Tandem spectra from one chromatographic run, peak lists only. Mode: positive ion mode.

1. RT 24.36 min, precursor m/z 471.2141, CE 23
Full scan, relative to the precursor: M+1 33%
94.9667 <174>
202.0894 <300>
264.1603 <137>
266.2442 <153>
298.1721 <137>
370.4479 <171>
437.3204 <133>
471.2147 <999>

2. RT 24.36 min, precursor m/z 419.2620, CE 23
55.9063 <951>
56.2164 <875>
65.1936 <762>
67.7172 <815>
83.9054 <999>
229.3960 <841>

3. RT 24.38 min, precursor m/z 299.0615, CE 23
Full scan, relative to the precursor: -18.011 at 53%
58.2208 <564>
70.4279 <573>
71.3751 <575>
85.2069 <479>
115.6133 <541>
203.7507 <526>
225.1272 <999>
299.0608 <722>

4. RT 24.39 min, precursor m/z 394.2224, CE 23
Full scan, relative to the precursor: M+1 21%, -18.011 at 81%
71.0313 <421>
96.9595 <451>
97.9518 <424>
117.0592 <511>
127.9074 <455>
196.9240 <469>
228.9668 <999>
250.8326 <419>
305.0583 <462>
366.1923 <423>

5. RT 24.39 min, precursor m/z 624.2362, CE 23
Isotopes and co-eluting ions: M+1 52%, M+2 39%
147.1256 <664>
191.0670 <599>
201.8252 <672>
228.9640 <999>
613.8649 <671>

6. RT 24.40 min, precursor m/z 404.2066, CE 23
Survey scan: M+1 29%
88.9783 <999>
100.0018 <742>
223.1194 <787>
378.1433 <813>

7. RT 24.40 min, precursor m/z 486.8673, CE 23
72.2935 <789>
74.5573 <767>
80.2186 <747>
84.5129 <840>
126.4590 <765>
127.1386 <785>
129.6357 <999>
139.3349 <891>
400.7802 <837>
477.6475 <845>

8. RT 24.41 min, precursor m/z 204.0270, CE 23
134.9729 <131>
143.0255 <130>
204.0269 <999>

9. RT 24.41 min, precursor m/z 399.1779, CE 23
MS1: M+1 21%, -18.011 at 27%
60.9146 <25>
101.0567 <20>
134.8979 <21>
163.0350 <24>
186.9610 <20>
187.9402 <24>
294.0306 <23>
399.1776 <999>

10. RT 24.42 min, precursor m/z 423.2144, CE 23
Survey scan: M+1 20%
54.9857 <54>
115.9977 <55>
158.9558 <58>
228.9664 <66>
423.2142 <999>

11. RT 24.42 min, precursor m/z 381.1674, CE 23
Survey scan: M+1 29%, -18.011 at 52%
52.8834 <55>
54.4796 <61>
57.1008 <54>
93.4925 <50>
168.5142 <63>
199.0898 <55>
381.1672 <999>

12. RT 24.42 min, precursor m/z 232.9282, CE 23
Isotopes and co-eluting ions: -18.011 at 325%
228.9601 <999>

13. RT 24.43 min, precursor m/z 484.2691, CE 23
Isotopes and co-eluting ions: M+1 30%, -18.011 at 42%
74.9073 <271>
84.9572 <281>
228.9608 <427>
484.2755 <999>

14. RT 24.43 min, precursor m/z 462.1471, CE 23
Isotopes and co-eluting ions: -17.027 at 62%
52.1903 <843>
88.6952 <833>
96.2614 <902>
190.5651 <888>
196.3571 <890>
225.6373 <737>
263.4221 <883>
274.0396 <901>
320.7294 <999>
447.7301 <862>

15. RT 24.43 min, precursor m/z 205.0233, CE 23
69.9270 <106>
88.9783 <117>
205.0232 <999>

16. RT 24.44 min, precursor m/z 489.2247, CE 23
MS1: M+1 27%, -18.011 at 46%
156.0734 <55>
174.8926 <53>
267.2083 <60>
489.2241 <999>

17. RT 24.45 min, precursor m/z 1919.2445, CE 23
189.0316 <582>
202.0892 <999>
228.9623 <631>
241.4835 <484>
317.8310 <602>
422.4627 <503>
484.1165 <562>
518.8936 <533>
970.6725 <588>
1492.8151 <689>

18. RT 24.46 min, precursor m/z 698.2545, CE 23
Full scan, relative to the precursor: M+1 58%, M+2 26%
90.1095 <300>
212.9765 <275>
228.9700 <999>
608.5947 <312>

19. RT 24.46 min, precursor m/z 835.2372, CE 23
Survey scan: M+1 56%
171.9464 <289>
190.7971 <301>
202.0891 <562>
228.9566 <542>
228.9706 <999>
268.0946 <380>
301.0607 <334>
355.0705 <418>
356.0719 <569>
502.0575 <328>
693.1783 <317>
695.7939 <291>

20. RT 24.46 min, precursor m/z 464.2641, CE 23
63.4317 <173>
70.1156 <177>
73.8673 <186>
91.2113 <201>
111.3030 <186>
115.6736 <175>
148.4831 <180>
202.0775 <999>
203.0814 <228>
309.2014 <203>

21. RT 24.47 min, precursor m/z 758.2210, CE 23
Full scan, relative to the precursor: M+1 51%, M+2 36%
116.8909 <42>
149.0449 <85>
151.8577 <50>
167.0559 <63>
202.0777 <231>
221.0846 <219>
225.0435 <78>
239.0950 <234>
281.0508 <352>
295.1031 <110>
299.0618 <999>
311.9120 <50>
330.4012 <44>
341.0202 <97>
355.0704 <450>
359.0286 <393>
369.1218 <48>
415.0376 <376>
429.0887 <619>
433.9205 <52>
489.0573 <66>
503.1077 <484>
758.2193 <60>

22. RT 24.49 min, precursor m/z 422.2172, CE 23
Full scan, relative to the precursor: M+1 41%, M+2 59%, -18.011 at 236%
53.8957 <155>
202.0778 <999>
228.9701 <826>
251.2630 <180>
258.7174 <175>
411.8601 <161>

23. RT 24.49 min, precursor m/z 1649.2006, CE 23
151.2768 <212>
152.4361 <217>
155.0219 <245>
202.0785 <999>
259.1671 <224>
273.5963 <258>
427.4307 <289>
435.8210 <241>
960.8002 <222>
1121.3916 <261>
1340.8051 <229>
1599.7383 <271>

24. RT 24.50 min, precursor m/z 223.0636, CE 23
71.0615 <156>
202.0775 <999>
223.0636 <990>

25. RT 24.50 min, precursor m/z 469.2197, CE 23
64.9732 <191>
126.0204 <161>
155.1079 <182>
202.0777 <999>
303.7990 <184>
469.2197 <735>

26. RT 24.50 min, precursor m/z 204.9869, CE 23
85.0312 <95>
88.9784 <161>
202.0778 <738>
204.9868 <999>

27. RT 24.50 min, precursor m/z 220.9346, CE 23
50.9748 <148>
61.0612 <176>
68.0963 <161>
90.9768 <999>
123.0490 <155>
177.8644 <159>
202.0775 <980>

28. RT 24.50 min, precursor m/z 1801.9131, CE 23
202.0780 <999>
224.7576 <155>
295.0631 <163>
309.4398 <159>
313.5740 <146>
368.4146 <153>
379.5863 <154>
956.4760 <171>
1449.1115 <164>

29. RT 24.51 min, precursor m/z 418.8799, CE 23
77.7334 <406>
87.4930 <433>
98.7751 <421>
123.1801 <436>
131.8158 <451>
176.2469 <435>
202.0892 <999>
204.0145 <385>
332.5782 <399>
340.6003 <415>
365.8943 <408>

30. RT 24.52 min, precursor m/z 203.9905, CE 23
63.0009 <141>
88.8864 <154>
115.9786 <164>
141.1103 <153>
203.9911 <999>

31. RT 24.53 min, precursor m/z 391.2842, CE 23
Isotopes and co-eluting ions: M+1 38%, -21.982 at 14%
50.6132 <314>
51.7792 <316>
52.2891 <295>
56.5707 <381>
62.2419 <327>
78.2348 <332>
114.3760 <310>
119.4557 <321>
128.6738 <291>
162.7455 <323>
228.9624 <999>
302.1491 <285>

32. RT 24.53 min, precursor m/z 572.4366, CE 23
84.0290 <897>
126.9017 <999>
164.9666 <900>
180.9626 <891>
481.7014 <777>
520.4227 <795>
545.5862 <894>
545.9751 <923>

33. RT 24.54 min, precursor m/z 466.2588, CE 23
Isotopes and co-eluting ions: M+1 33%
130.1526 <187>
148.8125 <177>
208.1129 <182>
228.9560 <410>
228.9713 <999>
258.0712 <186>
265.2484 <199>
266.9499 <187>
267.0755 <205>
278.1167 <194>
353.8427 <173>
391.8434 <225>
414.8649 <215>

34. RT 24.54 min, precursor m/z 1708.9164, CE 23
228.9692 <999>
267.7558 <623>
455.2057 <769>
513.7761 <784>
994.6478 <878>
1676.7806 <838>

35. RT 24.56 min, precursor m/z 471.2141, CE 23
73.9090 <151>
91.0239 <122>
141.8768 <143>
228.9610 <203>
267.0677 <124>
337.2440 <121>
455.4927 <117>
471.2127 <999>

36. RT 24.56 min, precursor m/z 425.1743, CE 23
119.1427 <279>
122.9766 <260>
246.9204 <239>
420.8611 <259>
425.1750 <999>

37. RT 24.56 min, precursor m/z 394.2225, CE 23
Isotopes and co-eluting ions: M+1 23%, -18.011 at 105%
50.0753 <626>
149.0330 <678>
160.8486 <672>
228.9691 <999>
272.7648 <675>
292.0061 <632>
348.2474 <670>

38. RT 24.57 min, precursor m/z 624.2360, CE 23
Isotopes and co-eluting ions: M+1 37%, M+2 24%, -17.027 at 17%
75.9049 <729>
82.8670 <701>
88.9784 <999>
134.9619 <732>
318.9831 <846>
411.8621 <859>
624.2366 <913>

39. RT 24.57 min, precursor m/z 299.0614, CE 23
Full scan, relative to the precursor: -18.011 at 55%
70.9783 <598>
91.0205 <588>
202.0892 <999>
225.1274 <765>
228.9622 <873>
299.0614 <723>

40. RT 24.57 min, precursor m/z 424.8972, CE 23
63.0092 <952>
182.9026 <999>
375.0067 <970>

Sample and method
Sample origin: Homo sapiens
Instrument: Thermo Orbitrap Exploris 240
Strain: HFF-hTERT fibroblasts
Treatment: mock infection
Material: cultured fibroblast cells
Time: 48 hours post infection
Run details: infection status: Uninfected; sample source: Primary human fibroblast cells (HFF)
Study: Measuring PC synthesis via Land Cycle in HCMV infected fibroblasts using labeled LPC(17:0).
